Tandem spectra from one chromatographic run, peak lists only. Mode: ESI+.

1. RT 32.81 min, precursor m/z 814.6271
814.624		100
800.806		2
800.594		3
799.598		9
798.594		25
797.587		17
769.437		2
753.547		2
547.328		3
383.343		3
339.326		3
327.212		3
309.193		4
95.080		2

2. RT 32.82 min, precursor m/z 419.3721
403.256		21
376.265		30
365.305		62
349.240		30
347.283		30
315.290		57
302.101		45
296.221		32
295.227		100
277.217		72
125.130		28
110.051		25
107.094		33
91.047		23

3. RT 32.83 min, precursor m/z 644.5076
644.505		100
642.440		9
629.481		8
628.477		28
627.476		29
516.365		29
515.353		77
459.268		7
404.232		9
403.228		31
359.201		6
297.276		8
276.754		6
121.058		14

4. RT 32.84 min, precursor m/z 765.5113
765.509		100
763.542		10
721.476		7
720.474		12
686.460		14
671.434		10
670.444		21
669.434		43
651.431		10
447.317		8
424.314		9
361.269		8
343.830		7
101.057		13

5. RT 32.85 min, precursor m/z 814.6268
814.622		100
799.606		9
798.600		27
797.595		19
397.244		2
384.356		2
383.347		4
340.324		4
339.325		5
309.191		3
133.082		7
111.118		3
109.108		2
95.085		2

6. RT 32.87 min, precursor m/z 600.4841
584.441		11
583.452		11
581.508		4
472.325		20
471.330		100
415.257		6
360.208		14
359.210		62
327.193		6
283.266		9
213.961		5
157.141		4
133.090		4
91.047		5

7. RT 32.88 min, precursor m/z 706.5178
706.510		100
704.478		30
703.546		8
687.536		2
686.539		5
670.442		5
669.427		4
581.500		2
555.554		2
513.371		2
337.751		2
315.306		2
133.089		2
123.113		2

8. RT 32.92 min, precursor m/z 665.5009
663.493		59
662.479		100
523.373		6
521.400		5
465.322		11
463.364		6
408.281		7
407.302		8
349.253		16
311.291		6
309.229		5
291.216		12
117.090		24
115.072		5

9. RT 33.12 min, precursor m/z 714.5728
714.568		100
712.533		1
698.554		2
581.505		1
577.353		1
509.284		1
503.311		2
451.361		2
407.328		2
301.271		3
299.291		1
283.265		1
265.168		1
133.081		2

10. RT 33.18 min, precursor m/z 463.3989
461.787		53
447.341		56
427.312		56
423.250		72
419.379		88
410.244		51
394.326		53
377.305		68
343.296		52
283.265		100
119.079		73
117.152		59
115.069		96
91.052		55

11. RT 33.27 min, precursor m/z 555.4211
555.418		100
553.633		10
553.456		2
552.628		29
552.423		1
551.630		2
539.399		1
535.432		1
522.573		1
305.044		1
300.361		1
299.341		4
298.342		2
283.168		1

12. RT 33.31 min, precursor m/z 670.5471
670.538		100
667.521		2
653.549		2
563.369		2
561.348		1
447.354		3
389.336		1
389.240		2
302.272		3
301.274		11
284.284		1
279.180		2
117.088		1
109.098		2

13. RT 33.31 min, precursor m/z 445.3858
443.503		12
443.330		100
442.774		11
442.223		17
429.375		26
402.349		24
389.182		26
347.315		23
311.222		26
292.012		36
273.259		21
155.925		45
121.102		32
102.133		18

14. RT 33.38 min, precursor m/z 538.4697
536.600		70
536.458		13
535.430		24
522.432		18
388.345		10
387.344		25
333.184		11
329.300		100
328.198		14
327.200		15
315.157		10
298.357		13
271.292		13
107.091		12

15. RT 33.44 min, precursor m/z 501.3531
501.349		100
499.394		16
461.119		3
419.170		4
376.292		3
371.231		4
335.249		4
320.168		3
309.163		3
307.038		3
297.096		3
291.204		3
285.180		3
110.054		4

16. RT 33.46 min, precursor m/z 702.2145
446.115		23
445.118		53
431.085		14
430.090		20
429.086		32
373.092		19
372.097		33
371.098		100
359.024		17
355.066		38
299.060		43
297.078		14
285.009		16
281.050		14

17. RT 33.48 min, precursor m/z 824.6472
824.655		100
782.409		18
684.363		19
511.241		16
459.942		17
419.270		23
386.800		17
361.437		16
309.273		23
283.258		17
257.249		22
256.225		19
255.243		42
209.089		20

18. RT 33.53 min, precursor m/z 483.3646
483.362		100
481.342		6
480.445		2
465.399		3
445.316		2
442.471		1
374.320		2
316.293		5
313.301		2
286.275		2
283.174		2
131.106		1
125.128		3
105.077		2

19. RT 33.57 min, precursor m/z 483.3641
483.360		100
481.347		9
465.387		2
464.399		2
421.373		1
393.307		2
318.184		1
316.287		4
292.145		1
283.178		3
212.012		2
121.087		2
107.080		2
102.127		2

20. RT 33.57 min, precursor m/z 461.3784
461.379		100
459.349		59
429.297		27
404.359		28
403.256		30
362.249		26
337.209		26
332.347		24
325.254		23
311.288		27
299.153		27
268.194		29
131.068		28
109.093		34

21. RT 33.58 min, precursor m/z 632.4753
632.476		100
630.530		7
629.395		3
618.453		3
609.427		3
465.700		3
404.334		3
343.175		3
336.320		3
302.285		3
297.350		3
257.196		3
109.093		3
105.071		3

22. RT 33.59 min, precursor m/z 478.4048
476.404		6
476.258		3
475.426		3
463.403		4
461.261		4
434.252		4
323.202		4
320.212		4
315.287		12
312.297		17
311.290		100
285.293		4
130.151		3
95.041		4

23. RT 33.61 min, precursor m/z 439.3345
439.337		100
437.790		2
437.319		18
401.146		4
385.988		5
378.377		4
339.922		1
334.306		3
331.281		5
322.713		2
317.704		1
304.732		1
109.116		2

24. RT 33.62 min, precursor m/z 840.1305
796.557		39
621.403		50
505.345		69
429.261		34
389.245		100
358.263		32
350.263		32
328.733		32
317.700		42
309.211		35
306.727		56
302.204		51
273.171		32
269.203		33

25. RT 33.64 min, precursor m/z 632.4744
632.479		100
629.770		2
629.513		5
617.425		3
551.342		2
549.337		3
503.996		3
388.466		2
377.245		3
297.294		2
270.712		3
135.086		2
133.097		3
95.085		2

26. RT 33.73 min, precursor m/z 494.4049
494.399		100
492.499		7
477.420		10
455.106		8
452.402		10
451.373		21
450.370		46
355.202		8
343.315		8
325.288		9
285.307		8
283.181		14
143.064		7
105.058		9

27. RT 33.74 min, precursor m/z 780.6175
780.618		100
591.407		4
558.446		4
447.328		4
387.282		4
360.226		4
353.297		4
343.420		5
336.764		4
320.748		6
311.190		4
309.261		6
256.227		5
119.057		4

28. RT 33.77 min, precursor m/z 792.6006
665.464		4
549.440		4
503.317		4
369.345		5
347.274		4
323.730		4
301.202		4
291.246		7
291.124		5
141.060		5
131.160		16
130.960		4
130.158		100
129.109		5

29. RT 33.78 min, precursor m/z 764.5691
762.557		4
750.438		2
309.281		7
283.262		10
107.093		2
103.125		14
102.124		100
102.018		3
101.069		38
95.082		3

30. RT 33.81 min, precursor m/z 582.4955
582.493		100
566.463		2
565.457		2
519.152		2
410.256		2
360.308		3
359.307		8
319.284		6
302.270		5
302.187		2
301.272		53
299.289		3
133.084		2
97.096		3

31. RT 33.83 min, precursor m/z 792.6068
664.478		3
609.381		2
608.380		2
147.074		2
131.161		11
130.157		100
102.119		2
91.046		2

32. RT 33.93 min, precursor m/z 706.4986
706.499		4
665.453		10
664.453		41
663.449		100
608.389		6
607.385		15
551.315		4
496.265		9
495.262		34
440.201		13
439.200		49
384.144		6
383.137		24
327.076		4

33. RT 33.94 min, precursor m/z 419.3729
417.299		100
416.186		15
407.338		45
366.162		71
365.301		76
294.234		67
289.714		25
287.928		16
277.252		71
125.009		93
107.079		38

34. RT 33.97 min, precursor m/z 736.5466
734.529		30
733.546		37
666.475		23
664.442		27
663.465		100
497.286		19
496.262		47
495.272		73
459.247		15
439.203		70
327.090		21
313.738		28
309.281		15
283.264		20

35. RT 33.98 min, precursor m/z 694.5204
679.494		38
663.445		80
619.412		35
511.577		35
505.332		49
487.298		41
439.206		44
407.290		100
349.274		37
311.290		48
310.284		52
309.282		40
291.217		54
117.087		92

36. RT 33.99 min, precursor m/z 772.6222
757.605		40
755.566		59
687.474		35
575.595		33
450.319		41
408.326		35
383.140		35
321.796		57
301.269		34
299.301		66
282.183		53
111.087		71
110.056		100
101.058		80

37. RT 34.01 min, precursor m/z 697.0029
683.513		65
663.444		100
657.498		55
524.381		47
487.334		47
429.268		63
383.141		69
375.221		49
349.237		47
309.276		95
291.747		47
291.219		78
233.172		60
117.088		50

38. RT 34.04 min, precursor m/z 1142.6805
1142.676		100
1097.648		7
898.538		8
728.451		6
727.454		15
713.435		9
556.346		9
542.325		8
528.322		10
514.309		15
385.230		9
371.215		18
357.234		12
343.223		20

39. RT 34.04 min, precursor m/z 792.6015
792.611		6
665.465		2
664.432		5
131.159		23
130.158		100
101.067		7

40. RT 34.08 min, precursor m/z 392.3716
377.349		17
376.406		22
375.347		46
344.960		5
344.277		7
344.101		6
343.320		100
317.136		17
285.291		64
147.100		25
131.105		22
125.129		20
111.129		17
89.053		25

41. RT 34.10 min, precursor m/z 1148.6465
1148.630		100
1146.696		8
1145.694		27
1144.681		53
728.453		8
714.441		7
529.332		9
515.305		13
514.307		11
372.215		7
371.220		11
357.235		11
344.224		8
343.217		18

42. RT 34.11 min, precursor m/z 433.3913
431.321		100
430.437		72
425.755		37
419.146		98
416.937		63
416.402		67
399.355		67
309.235		63
298.238		95
295.234		70
283.239		79
277.217		88
273.222		70
262.143		100

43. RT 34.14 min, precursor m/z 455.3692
455.369		100
453.549		1
453.349		15
451.783		1
451.184		2
436.277		2
425.865		1
413.268		1
410.345		2
376.286		1
359.301		2
357.759		1
313.131		1
111.073		2

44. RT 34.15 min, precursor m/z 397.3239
397.328		100
395.392		1
365.159		4
281.103		2
267.983		1
98.092		6

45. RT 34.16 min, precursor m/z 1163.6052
1163.602		100
1128.115		1
1125.694		1
963.538		1
898.560		1
827.538		2
811.948		1
674.493		2
670.369		2
570.333		1
556.315		1
385.243		2
371.200		2
117.088		1

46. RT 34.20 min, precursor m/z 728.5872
728.584		100
726.433		4
711.545		3
695.443		5
688.482		3
687.425		10
686.439		23
685.435		59
389.348		3
343.334		3
311.226		3
301.270		5
292.725		4
101.061		3

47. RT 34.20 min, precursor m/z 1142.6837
1142.677		100
1097.641		8
898.533		8
728.441		7
727.447		20
713.425		11
556.341		12
542.334		12
528.326		12
514.313		17
385.233		12
371.214		22
357.234		17
343.220		31

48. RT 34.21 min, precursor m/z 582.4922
582.499		100
580.572		3
475.391		9
390.768		3
371.229		5
330.301		8
329.303		23
315.269		2
311.291		3
301.266		5
286.279		6
285.279		21
283.335		3
283.260		4

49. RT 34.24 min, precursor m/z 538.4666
536.522		5
374.330		6
373.328		11
333.289		5
327.201		10
316.295		20
315.285		100
315.111		3
258.245		4
257.251		9
149.111		3
131.105		11
101.063		3
97.092		5

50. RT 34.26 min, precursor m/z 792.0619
786.018		3
657.869		4
621.443		4
496.277		4
429.287		8
385.355		4
370.373		4
342.343		4
341.336		6
340.229		5
331.165		4
313.331		4
131.168		6
130.158		100

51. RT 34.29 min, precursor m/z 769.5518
769.559		70
767.544		52
761.553		64
761.008		90
755.580		69
547.324		53
421.247		50
385.366		100
375.199		78
309.178		52
294.676		51
274.177		50
110.056		55
102.126		56

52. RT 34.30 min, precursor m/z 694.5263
679.497		50
545.332		27
523.382		30
506.331		30
505.327		33
465.357		24
429.298		35
407.299		34
311.285		34
309.272		42
302.207		32
291.213		100
273.172		38
117.088		72

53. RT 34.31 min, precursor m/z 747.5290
745.570		100
744.541		58
739.512		45
739.016		24
547.332		23
398.229		23
379.284		21
369.707		21
358.261		38
355.780		29
341.335		47
336.249		35
155.115		21
133.077		26

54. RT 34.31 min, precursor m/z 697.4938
695.561		53
683.532		79
621.420		49
563.383		48
487.328		59
389.254		100
349.266		67
311.302		96
310.283		44
309.272		81
291.224		53
273.176		77
271.200		37
117.094		68

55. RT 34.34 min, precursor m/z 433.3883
431.248		69
365.335		43
352.293		84
330.149		43
324.272		60
318.291		54
313.193		55
303.286		48
295.230		57
277.223		100
267.254		70
123.066		76
102.125		60
97.881		42

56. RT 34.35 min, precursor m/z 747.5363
747.541		100
745.570		74
744.567		90
739.523		35
385.372		24
377.203		36
341.339		42
295.687		33
294.699		25
293.202		25
287.168		22
283.168		22
133.082		25
117.089		24

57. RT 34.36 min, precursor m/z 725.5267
725.528		100
723.489		36
722.498		17
717.489		37
716.996		14
686.421		13
685.424		34
380.280		18
355.796		14
341.340		24
301.265		12
265.167		15
133.084		14
117.087		12

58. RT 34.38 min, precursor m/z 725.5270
725.536		100
723.483		13
717.005		22
711.550		18
685.445		15
439.214		15
399.813		14
385.371		26
377.799		17
355.784		20
342.336		19
341.348		13
333.779		18
133.090		14

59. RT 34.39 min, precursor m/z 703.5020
701.531		100
700.554		25
696.439		26
695.469		42
672.985		25
663.451		42
579.484		27
385.362		49
355.789		41
341.341		28
336.253		37
309.204		35
273.702		45
117.081		29

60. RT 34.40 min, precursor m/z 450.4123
450.406		58
448.358		13
435.376		13
433.396		100
421.210		17
378.319		13
375.350		13
364.301		21
308.191		17
299.291		38
241.245		20
113.127		13
110.061		15
91.056		13

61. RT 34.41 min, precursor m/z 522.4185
520.496		100
520.160		99
519.501		57
487.325		60
433.183		49
431.258		51
427.305		58
389.235		48
327.196		55
311.295		48
288.094		56
270.327		44
270.092		44
107.085		51

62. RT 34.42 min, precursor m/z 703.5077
701.556		29
694.981		54
663.431		23
415.249		29
385.359		37
377.813		29
353.218		27
342.335		31
341.341		100
327.201		40
317.701		30
309.183		54
133.079		27
117.090		28

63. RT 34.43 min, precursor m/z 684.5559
684.557		100
682.538		3
669.528		4
668.537		3
667.538		5
621.416		3
479.398		3
421.334		3
403.334		5
385.368		3
334.225		2
301.277		4
295.795		2
257.252		3

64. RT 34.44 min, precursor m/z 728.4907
726.552		100
726.038		28
725.527		50
711.567		21
397.243		21
377.802		19
341.333		49
333.188		21
309.188		28
301.269		17
297.316		18
277.723		24
265.165		21
133.086		47

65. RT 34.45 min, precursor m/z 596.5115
594.610		32
581.441		24
579.474		98
550.617		20
387.344		27
330.326		36
329.303		100
314.314		19
313.313		18
310.323		21
297.268		20
287.206		20
268.298		19
115.068		21

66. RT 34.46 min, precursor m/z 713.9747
713.973		93
711.590		90
705.722		56
580.588		54
349.244		69
341.351		53
332.196		52
331.739		56
325.306		100
317.723		53
286.165		55
251.239		57
117.084		77
101.054		54

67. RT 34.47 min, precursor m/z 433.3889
431.397		48
431.273		54
425.499		43
416.231		57
397.289		45
367.180		43
357.315		45
347.291		52
344.194		42
310.253		54
299.300		100
278.193		47
128.151		46
109.104		43

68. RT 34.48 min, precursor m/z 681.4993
673.475		41
667.524		38
664.455		55
663.456		81
546.846		46
439.194		53
421.245		78
385.358		72
377.198		43
353.216		86
341.339		100
301.274		46
133.098		55
117.085		44

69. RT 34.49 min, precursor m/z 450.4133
448.391		25
447.386		17
433.385		100
371.163		33
361.168		15
350.277		15
332.186		18
300.292		15
299.292		90
297.280		25
126.052		15
121.039		13
118.088		13
117.089		41

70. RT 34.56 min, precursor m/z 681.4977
679.513		31
672.976		95
667.534		42
579.477		27
403.362		33
385.362		92
377.209		40
353.214		26
341.339		100
309.187		33
301.261		28
283.173		30
133.082		63
117.089		46

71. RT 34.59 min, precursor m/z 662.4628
657.373		56
653.449		47
535.439		32
421.241		41
385.375		71
377.216		46
358.259		48
356.295		59
341.334		73
314.238		68
276.152		40
254.143		32
133.088		100
111.112		34

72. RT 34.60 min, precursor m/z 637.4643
635.412		48
634.483		37
623.515		45
613.344		38
494.293		32
411.349		31
385.363		64
353.216		64
341.348		74
317.698		40
314.231		35
133.083		100
130.162		32
117.088		70

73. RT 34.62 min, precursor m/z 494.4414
494.436		70
477.405		8
387.347		23
347.320		13
330.306		17
329.304		100
286.272		7
285.281		18
131.105		7
130.039		17
125.125		8
117.102		8
111.114		11
97.097		17

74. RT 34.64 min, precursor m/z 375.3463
373.270		76
373.157		84
324.059		70
320.265		58
317.161		54
264.128		70
260.088		16
172.067		16
131.164		100
130.160		24
105.848		26

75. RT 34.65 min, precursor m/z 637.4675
635.404		20
632.418		16
623.506		44
573.379		16
441.271		16
419.223		26
386.357		20
385.368		33
371.230		19
341.339		100
336.256		26
297.309		27
265.165		19
133.083		23

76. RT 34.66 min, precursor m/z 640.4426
629.445		33
624.492		44
623.520		35
613.343		30
547.326		30
491.428		31
386.376		44
385.363		85
341.343		100
336.254		41
327.193		28
314.231		26
309.187		47
276.156		28

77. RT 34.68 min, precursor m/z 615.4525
615.455		82
613.415		44
441.264		27
415.260		65
385.373		31
353.221		44
341.340		100
336.321		27
309.182		25
307.304		38
283.262		34
252.157		31
133.090		44
117.089		26

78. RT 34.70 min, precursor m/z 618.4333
615.428		73
613.324		75
569.305		61
483.765		61
421.230		57
385.371		87
377.224		57
353.343		41
342.351		55
341.359		71
314.247		64
309.191		57
308.293		100
117.092		41

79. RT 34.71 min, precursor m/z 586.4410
586.434		100
584.469		19
583.440		27
531.377		35
530.370		74
474.305		27
419.244		14
418.245		22
371.224		16
362.181		41
307.129		19
306.117		38
305.289		13
130.161		42

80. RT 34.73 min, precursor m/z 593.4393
593.440		88
591.436		46
445.371		47
441.333		46
420.140		44
417.247		44
375.193		58
336.326		67
327.191		61
305.177		44
299.303		88
265.170		62
133.087		100
98.059		46

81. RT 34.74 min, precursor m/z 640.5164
638.595		24
623.515		86
613.346		25
561.454		25
485.294		30
417.356		25
385.363		60
375.225		25
369.238		31
342.338		32
314.237		39
302.278		38
301.283		100
291.207		27

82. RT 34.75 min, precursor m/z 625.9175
611.454		53
586.433		100
530.361		74
485.349		50
481.233		47
438.201		64
415.260		65
373.375		46
362.173		47
288.235		47
283.254		71
274.116		47
111.112		48
83.079		54

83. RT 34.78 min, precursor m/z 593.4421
591.373		69
569.305		37
547.324		56
525.294		47
465.261		34
385.365		100
377.207		52
353.217		62
341.327		36
309.190		34
297.315		67
283.166		35
133.079		98
111.115		37

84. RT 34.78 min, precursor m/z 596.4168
594.583		62
580.464		82
455.342		62
415.290		71
397.243		60
385.358		73
377.210		92
354.218		50
341.337		100
327.207		53
299.278		49
292.283		57
265.214		55
117.083		76

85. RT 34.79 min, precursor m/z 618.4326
599.496		48
569.305		37
421.253		35
398.243		34
385.367		47
375.211		31
353.360		30
341.325		100
336.322		74
335.348		37
308.284		96
307.307		35
291.220		38
271.698		30

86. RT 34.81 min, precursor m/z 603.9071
601.458		100
588.192		10
571.317		10
545.364		9
527.064		14
459.283		16
389.766		11
372.211		10
313.239		40
300.201		12
292.220		10
285.145		11
260.172		11
164.198		10

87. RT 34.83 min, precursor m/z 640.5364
640.532		100
638.580		2
623.518		3
377.336		2
371.208		2
359.312		7
336.253		2
333.179		2
327.200		2
319.274		2
303.268		2
302.276		4
301.270		30
299.290		2

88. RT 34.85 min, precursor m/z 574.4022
574.408		70
571.405		81
570.303		50
443.369		70
425.335		50
422.255		47
421.240		73
386.370		72
385.358		63
377.230		100
298.148		50
289.164		50
283.183		73
133.081		79

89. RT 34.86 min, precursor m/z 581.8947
579.638		14
579.392		11
567.426		22
441.311		24
418.355		11
371.209		18
312.295		12
298.338		12
292.262		12
262.128		10
257.146		14
130.158		100
109.110		12
102.091		15

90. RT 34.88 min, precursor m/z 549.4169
547.493		13
547.357		7
533.474		7
377.222		9
353.228		7
343.315		8
341.356		18
299.355		16
299.221		8
298.346		100
296.338		8
283.282		7
283.168		9
103.048		8

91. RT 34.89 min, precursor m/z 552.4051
550.624		100
343.315		4
299.343		2
298.341		14
296.328		3
285.275		4
102.125		2

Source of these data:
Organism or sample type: Bacillus velezensis
Acquired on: micrOTOF-Q II
Sample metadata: medium: A1 liquid medium; insecticidal activity class: C; extract: ethyl acetate; method: C18 reverse phase, ESI positive, micrOTOF-Q II; material: bacterial culture extract
Study: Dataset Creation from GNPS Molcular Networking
